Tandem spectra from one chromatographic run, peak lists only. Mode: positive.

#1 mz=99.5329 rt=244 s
ProductMz	height
78.996	123
79.020	506
81.931	62
87.005	174
88.024	999
97.028	244

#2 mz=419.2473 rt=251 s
ProductMz	height
89.062	117
103.076	305
133.088	59
139.052	68
151.085	65
161.116	57
217.119	64
231.141	57
236.882	82
247.064	51
257.034	55
275.853	85
279.110	43
291.344	67
311.208	54
312.713	57
330.387	79
338.187	71
359.209	46
370.878	54
384.119	60
384.166	49
391.866	60
400.286	48
411.213	52
416.732	274
417.275	64
419.245	999

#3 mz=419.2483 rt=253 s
ProductMz	height
104.073	475
117.091	582
118.096	673
129.095	433
133.079	315
151.085	662
163.020	577
175.098	577
177.112	775
194.999	374
195.111	999
228.161	481
245.018	534
265.044	331
293.846	598
302.866	593
307.898	625
310.921	400
312.864	588
320.894	310
321.394	406
334.001	556
351.889	529
364.962	486
368.891	358
371.846	438
372.347	486
375.169	358
375.689	486
385.232	417
392.348	614
396.937	673
416.733	470
417.159	379
417.246	630

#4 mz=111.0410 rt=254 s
ProductMz	height
75.009	260
79.018	71
82.020	55
87.006	316
88.027	999
89.026	300
97.027	872
98.980	75
99.015	105
100.026	260
111.043	282

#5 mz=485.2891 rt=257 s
ProductMz	height
87.083	34
89.062	123
103.076	117
115.072	33
117.094	98
133.086	170
137.063	24
144.077	27
147.106	42
149.059	24
153.038	25
161.117	46
175.097	30
177.111	79
196.080	26
233.065	28
239.134	23
243.283	24
283.164	24
290.189	23
301.151	25
327.201	32
355.119	24
356.854	24
362.852	26
370.884	29
386.216	24
428.849	43
443.930	33
451.237	38
478.255	36
482.272	103
482.775	57
483.322	90
485.283	999

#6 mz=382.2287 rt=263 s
ProductMz	height
89.059	51
101.064	36
103.078	89
117.091	70
119.083	45
148.061	50
177.119	32
180.105	52
185.051	44
191.139	38
221.131	36
235.080	43
249.146	33
281.849	38
297.905	35
298.201	29
309.121	37
312.214	51
314.672	43
322.397	38
323.194	34
324.362	35
335.304	36
338.917	29
342.921	47
350.874	34
351.861	32
379.248	34
379.720	63
379.747	82
380.112	54
380.221	62
380.717	34
382.225	999

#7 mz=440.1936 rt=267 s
ProductMz	height
85.065	284
98.977	217
103.076	999
117.089	541
133.086	519
152.981	237
162.992	210
165.101	260
177.116	237
187.908	339
214.972	237
217.017	230
219.163	245
223.156	242
233.004	230
233.077	257
234.011	255
251.003	217
271.001	331
292.897	245
296.365	279
306.996	349
321.025	321
322.105	252
331.815	215
332.869	250
332.885	232
349.003	465
367.018	198
412.873	270
425.226	287
428.174	282
435.270	255
438.249	274

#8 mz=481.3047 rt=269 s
ProductMz	height
80.056	68
89.060	203
101.060	66
103.076	999
104.081	114
117.093	349
118.100	63
129.094	77
133.088	443
147.103	183
161.119	101
173.097	95
175.130	66
177.112	354
178.118	122
191.124	97
192.905	68
194.115	75
201.073	86
209.132	63
221.136	117
223.127	63
233.162	66
235.152	95
246.151	65
253.168	86
271.150	77
284.148	72
314.172	63
350.879	65
407.227	64
428.869	74
441.152	74
446.868	67
478.276	209
479.251	165

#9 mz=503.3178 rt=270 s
ProductMz	height
87.047	107
103.076	999
117.091	545
118.095	102
133.086	307
147.103	435
158.095	129
161.060	90
161.116	275
175.096	108
175.137	176
177.110	303
184.122	126
205.146	96
209.139	96
211.146	102
233.067	117
235.155	162
239.153	96
243.118	113
265.102	116
299.903	120
329.190	205
329.877	97
383.227	95
398.888	120
465.264	126
481.257	98
499.781	108
501.772	151

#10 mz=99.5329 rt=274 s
ProductMz	height
80.991	999
81.638	305

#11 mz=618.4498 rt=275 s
ProductMz	height
89.063	16
103.076	192
117.091	55
118.094	23
133.086	43
147.102	62
149.126	14
161.117	17
168.118	18
175.134	25
179.089	16
189.048	15
191.127	31
195.108	17
205.141	31
207.052	15
209.137	21
213.766	16
234.075	19
275.145	19
280.232	19
321.232	15
327.181	15
329.194	16
373.841	20
419.836	19
429.336	15
474.467	15
529.791	16
584.865	34
595.342	32
601.424	15
606.326	17
616.362	26
616.424	23
618.443	999

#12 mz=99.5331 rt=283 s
ProductMz	height
88.026	999
97.061	365

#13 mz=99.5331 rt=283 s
ProductMz	height
79.021	999
82.014	206
88.025	975
89.070	53
90.021	184
97.030	962
97.063	222

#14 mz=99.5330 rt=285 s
ProductMz	height
79.020	248
88.024	999
97.029	115

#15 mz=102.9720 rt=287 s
ProductMz	height
79.019	673
84.960	999
88.024	735
90.021	212
100.031	182

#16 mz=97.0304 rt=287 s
ProductMz	height
78.998	986
97.031	999

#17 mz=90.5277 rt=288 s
ProductMz	height
80.022	205
81.938	222
88.026	999

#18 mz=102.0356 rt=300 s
ProductMz	height
84.960	180
85.097	51
88.024	999
91.037	43
97.029	563
98.031	179
100.033	139

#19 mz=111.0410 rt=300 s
ProductMz	height
79.019	460
88.023	999
97.029	511
100.034	180
109.040	225

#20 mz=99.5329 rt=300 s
ProductMz	height
79.017	160
87.099	78
88.024	999
97.030	272

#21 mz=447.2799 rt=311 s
ProductMz	height
89.063	42
99.083	31
101.098	30
103.074	157
117.094	63
133.087	44
140.056	31
160.114	33
175.098	52
201.131	49
203.062	47
221.137	33
247.085	54
261.122	31
265.095	29
335.130	32
345.940	35
351.878	47
377.207	30
387.859	32
392.827	31
404.216	29
436.351	34
444.275	34
444.473	36
444.767	46
444.999	55
445.268	79
445.764	52
447.274	999

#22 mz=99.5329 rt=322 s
ProductMz	height
88.022	999
97.026	413

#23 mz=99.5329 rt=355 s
ProductMz	height
80.016	151
88.024	999
97.029	407

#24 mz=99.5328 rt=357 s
ProductMz	height
79.018	999
79.081	272
88.024	403
88.109	189
97.029	939

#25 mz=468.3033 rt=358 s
ProductMz	height
103.077	68
117.090	125
131.107	30
133.087	32
151.095	26
175.151	27
193.140	32
205.137	29
210.116	28
226.112	27
243.117	25
255.237	27
289.200	23
291.164	40
293.123	39
294.898	25
310.908	25
325.383	26
332.214	38
372.289	24
373.219	39
409.501	38
410.833	25
447.160	34
451.934	30
464.868	45
465.289	61
465.796	118
466.307	28
466.361	27
468.298	999

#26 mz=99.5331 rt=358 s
ProductMz	height
78.980	142
79.020	723
87.004	188
88.024	520
89.023	190
91.010	203
94.934	41
96.012	215
97.029	999

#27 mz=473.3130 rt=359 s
ProductMz	height
89.062	87
93.065	31
101.096	33
102.065	32
103.077	62
121.085	42
133.083	32
133.105	32
147.121	43
160.121	35
187.114	37
189.047	55
233.069	84
249.158	31
261.079	33
265.248	33
277.858	32
280.119	59
284.132	34
300.374	46
322.194	38
349.899	37
369.978	31
377.214	37
381.224	42
406.690	33
423.798	56
438.227	33
441.086	41
444.866	45
461.321	46
464.869	35
469.226	36
470.353	107
471.345	45
473.306	999

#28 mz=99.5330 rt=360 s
ProductMz	height
79.017	999
82.011	170
87.006	213
88.023	922
90.020	244
97.029	653

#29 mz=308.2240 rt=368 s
ProductMz	height
93.072	55
156.992	40
173.955	74
185.038	41
217.192	45
225.853	42
229.164	41
232.889	46
234.865	77
249.143	36
255.873	57
258.910	79
267.202	60
275.184	30
277.218	55
289.038	51
289.171	17
290.898	140
291.175	30
291.913	58
297.172	43
306.165	100
308.221	999

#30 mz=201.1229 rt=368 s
ProductMz	height
95.084	920
97.099	999
180.018	225
182.952	460

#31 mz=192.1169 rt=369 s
ProductMz	height
97.104	364
132.002	272
157.946	281
174.974	999
175.055	382
177.098	350
181.798	157
182.102	474

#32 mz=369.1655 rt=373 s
ProductMz	height
95.022	123
136.921	157
145.045	116
154.933	254
172.943	210
173.135	109
190.950	486
208.963	376
217.072	97
232.848	143
237.183	165
245.105	122
252.865	168
264.156	133
268.897	106
273.831	89
275.865	136
287.196	173
295.903	145
300.940	134
307.097	133
317.172	205
321.120	103
325.704	126
333.142	66
333.922	88
344.400	163
345.114	103
345.892	136
350.870	109
351.143	102
361.176	131
366.885	114
367.234	74
367.259	211
369.163	999

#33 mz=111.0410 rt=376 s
ProductMz	height
76.980	273
79.022	354
87.007	351
88.024	999
97.031	888

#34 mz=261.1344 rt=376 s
ProductMz	height
183.173	32
195.903	33
201.120	43
201.178	39
219.005	36
219.198	83
225.066	25
231.927	36
233.120	11
239.114	26
247.171	141
248.041	10
253.052	32
257.140	115
258.145	32
261.133	999

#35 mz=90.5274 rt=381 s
ProductMz	height
79.017	492
88.021	999
88.047	464

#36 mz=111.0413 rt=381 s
ProductMz	height
79.019	600
88.024	655
99.013	600
100.029	999

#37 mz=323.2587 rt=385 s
ProductMz	height
99.970	70
183.078	87
189.906	84
211.201	44
217.162	92
221.069	50
223.051	153
224.029	39
235.135	50
247.238	81
254.166	53
265.252	50
271.194	30
277.093	63
283.153	34
283.267	128
286.193	43
297.174	26
299.187	70
299.905	51
300.158	74
306.897	69
312.105	50
317.202	46
321.118	65
321.244	43
323.254	999

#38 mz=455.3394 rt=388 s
ProductMz	height
107.072	22
173.077	14
175.093	18
194.109	15
194.135	18
195.121	21
233.076	39
239.225	14
240.158	14
261.317	14
262.128	19
266.853	22
301.209	18
306.277	36
307.283	20
319.923	28
323.847	14
350.857	24
351.860	17
366.299	15
369.233	25
369.374	15
373.847	18
379.943	18
415.128	15
415.840	23
432.240	18
435.209	25
439.356	19
441.011	15
441.314	17
442.293	14
452.268	21
455.333	999

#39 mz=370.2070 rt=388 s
ProductMz	height
149.024	999
150.026	129
233.117	126
268.098	87
306.281	86
368.316	48

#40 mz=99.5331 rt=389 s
ProductMz	height
79.019	615
88.023	999
90.967	100
91.028	391
97.030	917

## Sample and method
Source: Homo sapiens
Instrument: maXis
Sample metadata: method: C18 reverse phase, ESI positive, maXis; clinical group: healthy; material: facial skin swab; extract: ethanol-water 1:1
Title: Shiseido skin samples
